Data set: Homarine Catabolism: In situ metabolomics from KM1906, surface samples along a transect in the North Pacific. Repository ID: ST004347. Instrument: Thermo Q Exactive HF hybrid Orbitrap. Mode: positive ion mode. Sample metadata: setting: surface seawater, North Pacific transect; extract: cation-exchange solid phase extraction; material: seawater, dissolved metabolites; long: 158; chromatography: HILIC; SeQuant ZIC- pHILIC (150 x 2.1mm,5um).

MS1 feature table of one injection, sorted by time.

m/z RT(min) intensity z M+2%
392.960 21.39 1.8e4 - -
100.051 21.42 2.1e4 - -
456.883 21.42 2.0e4 - -
322.867 21.42 1.6e4 - -
113.060 21.45 2.7e4 - -
453.881 21.45 1.8e4 - -
316.188 21.45 1.8e4 - -
492.324 21.45 1.6e4 - -
398.913 21.47 1.9e4 - -
151.097 21.47 1.6e4 - -
464.882 21.47 1.6e4 - -
170.118 21.47 1.6e4 - -
97.065 21.48 2.8e4 - -
323.910 21.48 2.0e4 - -
195.138 21.50 1.5e4 - -
122.060 21.51 2.2e4 - -
236.898 21.51 1.5e4 - -
155.070 21.51 1.5e4 - -
125.060 21.53 1.7e4 - -
75.094 21.53 1.5e4 - -
213.185 21.53 1.5e4 - -
105.070 21.53 1.5e4 - -
158.118 21.55 1.5e4 - -
335.978 21.55 1.5e4 - -
480.857 21.56 1.7e4 - -
159.065 21.58 2.2e4 - -
102.034 21.58 1.9e4 - -
111.117 21.59 2.1e4 - -
215.164 21.61 1.9e4 - -
121.101 21.63 2.3e4 - -
224.100 21.63 1.7e4 - -
157.086 21.63 1.5e4 - -
113.096 21.63 1.5e4 - -
139.075 21.64 2.4e4 - -
178.903 21.64 1.5e4 - -
102.055 21.66 1.6e4 - -
61.048 21.67 2.4e4 - -
186.149 21.69 2.1e4 - -
236.898 21.69 1.8e4 - -
258.916 21.69 1.6e4 - -
276.921 21.70 1.9e4 - -
136.076 21.70 1.8e4 - -
300.928 21.70 1.7e4 - -
153.127 21.70 1.7e4 - -
506.852 21.72 2.1e4 - -
129.091 21.72 2.1e4 - -
289.249 21.72 1.7e4 - -
180.102 21.72 1.6e4 - -
227.252 21.73 1.8e4 - -
212.212 21.73 1.7e4 - -
123.117 21.75 3.8e4 - -
127.076 21.75 2.6e4 - -
373.946 21.75 2.0e4 - -
111.044 21.75 1.7e4 - -
128.082 21.75 1.7e4 - -
213.278 21.77 1.7e4 - -
109.076 21.77 1.7e4 - -
125.091 21.77 1.6e4 - -
97.051 21.77 1.5e4 - -
223.096 21.78 7.1e4 - -
177.055 21.78 6.7e4 - -
421.873 21.78 1.8e4 - -
103.051 21.78 1.7e4 - -
353.906 21.78 1.5e4 - -
333.056 21.78 1.5e4 - -
213.160 21.80 1.6e4 - -
280.911 21.81 1.7e4 - -
143.107 21.83 2.9e4 - -
109.065 21.83 2.0e4 - -
211.169 21.83 1.8e4 - -
266.915 21.83 1.6e4 - -
144.081 21.83 1.6e4 - -
156.102 21.83 1.5e4 - -
77.039 21.84 5.8e4 - -
219.047 21.84 5.6e4 - -
160.023 21.84 4.4e4 - -
153.127 21.84 1.5e4 - -
169.122 21.86 4.2e4 - -
95.019 21.86 3.1e4 - -
273.960 21.86 1.9e4 - -
149.117 21.86 1.8e4 - -
180.940 21.89 2.0e4 - -
227.252 21.89 1.7e4 - -
213.077 21.92 1.7e4 - -
